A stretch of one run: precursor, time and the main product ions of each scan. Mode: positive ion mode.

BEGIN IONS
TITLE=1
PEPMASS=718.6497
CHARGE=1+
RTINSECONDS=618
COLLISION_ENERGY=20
59.050 100
117.091 59
175.133 43
233.175 28
115.076 25
57.034 23
184.073 22
108.086 18
87.045 13
101.097 12
99.081 10
577.517 9
291.216 9
157.122 7
166.128 7
133.086 7
349.258 6
159.138 5
END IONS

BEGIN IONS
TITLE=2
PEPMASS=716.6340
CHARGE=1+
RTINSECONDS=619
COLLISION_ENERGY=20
101.060 100
59.050 95
71.103 92
117.091 58
133.086 30
175.133 28
71.098 23
341.304 23
89.060 21
233.176 16
115.076 15
87.045 15
177.112 13
291.218 9
57.035 9
118.095 7
523.289 7
73.029 7
END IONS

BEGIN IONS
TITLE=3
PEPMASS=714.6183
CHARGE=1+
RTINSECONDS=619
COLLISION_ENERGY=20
59.050 100
117.091 79
646.549 48
233.175 39
175.132 36
101.060 32
313.274 21
430.376 19
75.069 19
57.034 18
53.902 18
503.153 17
174.101 17
END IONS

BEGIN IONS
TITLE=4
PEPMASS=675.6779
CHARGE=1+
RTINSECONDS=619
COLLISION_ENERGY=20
59.050 100
117.091 76
175.133 37
379.333 32
115.087 22
233.175 19
115.075 18
118.095 11
397.342 11
87.045 8
108.086 8
176.136 8
129.103 7
57.034 7
99.081 6
291.216 6
265.273 5
133.087 5
END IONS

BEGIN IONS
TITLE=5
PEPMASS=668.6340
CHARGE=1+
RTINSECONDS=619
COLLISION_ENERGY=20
633.572 100
59.050 93
340.294 64
117.091 54
369.299 43
368.324 37
199.133 37
423.349 36
341.297 34
409.331 33
339.290 32
549.491 29
535.474 28
175.133 24
397.330 24
233.175 23
395.315 22
381.300 22
END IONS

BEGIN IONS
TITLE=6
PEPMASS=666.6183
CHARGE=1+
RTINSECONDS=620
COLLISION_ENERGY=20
339.289 100
367.321 84
631.566 77
59.050 23
117.091 15
554.337 10
175.133 8
610.398 7
553.336 5
498.275 4
265.252 4
233.175 3
497.274 3
115.076 3
609.399 3
END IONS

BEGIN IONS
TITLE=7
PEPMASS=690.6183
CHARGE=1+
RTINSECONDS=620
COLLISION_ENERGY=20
59.050 100
394.351 78
129.102 55
117.091 52
393.348 52
412.362 38
175.133 34
411.358 24
57.034 24
233.175 22
87.045 17
171.138 17
115.075 15
101.097 15
376.341 13
59.061 13
73.029 12
130.106 11
END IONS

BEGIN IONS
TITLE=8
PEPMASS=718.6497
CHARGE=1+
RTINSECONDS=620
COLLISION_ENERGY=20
59.050 100
117.091 56
175.133 39
233.174 27
115.076 23
57.034 20
184.073 19
108.086 12
101.097 12
87.045 11
99.081 11
291.216 9
157.122 8
577.518 6
101.060 6
262.195 6
407.301 5
166.128 5
END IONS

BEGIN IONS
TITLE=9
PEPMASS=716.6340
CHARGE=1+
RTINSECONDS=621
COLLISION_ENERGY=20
101.060 100
59.050 87
117.091 65
175.133 26
133.086 23
233.175 23
89.060 16
87.045 15
177.112 12
115.076 11
73.029 11
57.035 10
101.097 9
681.598 9
199.125 8
227.200 8
341.304 8
146.094 8
END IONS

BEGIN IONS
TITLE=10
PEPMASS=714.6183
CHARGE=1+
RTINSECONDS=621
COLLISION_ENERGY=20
71.103 100
59.050 50
117.091 35
233.175 18
101.060 17
71.098 15
115.076 14
175.133 14
646.549 11
57.035 11
430.376 9
101.097 9
609.501 8
87.045 8
294.329 7
95.958 6
133.086 6
296.216 6
END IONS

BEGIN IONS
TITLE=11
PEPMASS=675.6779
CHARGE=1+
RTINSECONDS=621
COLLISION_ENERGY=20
59.050 100
117.091 64
175.133 34
379.332 32
233.175 23
115.087 19
115.076 18
57.034 13
108.086 11
397.342 11
87.045 10
101.097 10
291.218 7
176.137 7
393.345 7
99.081 6
118.094 6
133.086 5
END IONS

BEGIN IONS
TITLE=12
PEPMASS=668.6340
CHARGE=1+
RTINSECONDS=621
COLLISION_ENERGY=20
59.050 100
633.572 89
117.091 59
368.325 56
369.299 47
339.290 46
340.293 45
175.133 39
341.297 37
409.330 37
199.133 36
397.332 32
549.487 30
395.318 27
423.345 26
381.300 25
369.335 23
215.127 21
END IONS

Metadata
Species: Homo sapiens
Instrument: Thermo Q Exactive Plus Orbitrap
Run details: clinical group: lean; material: adipose tissue; depot location: Visceral
Study: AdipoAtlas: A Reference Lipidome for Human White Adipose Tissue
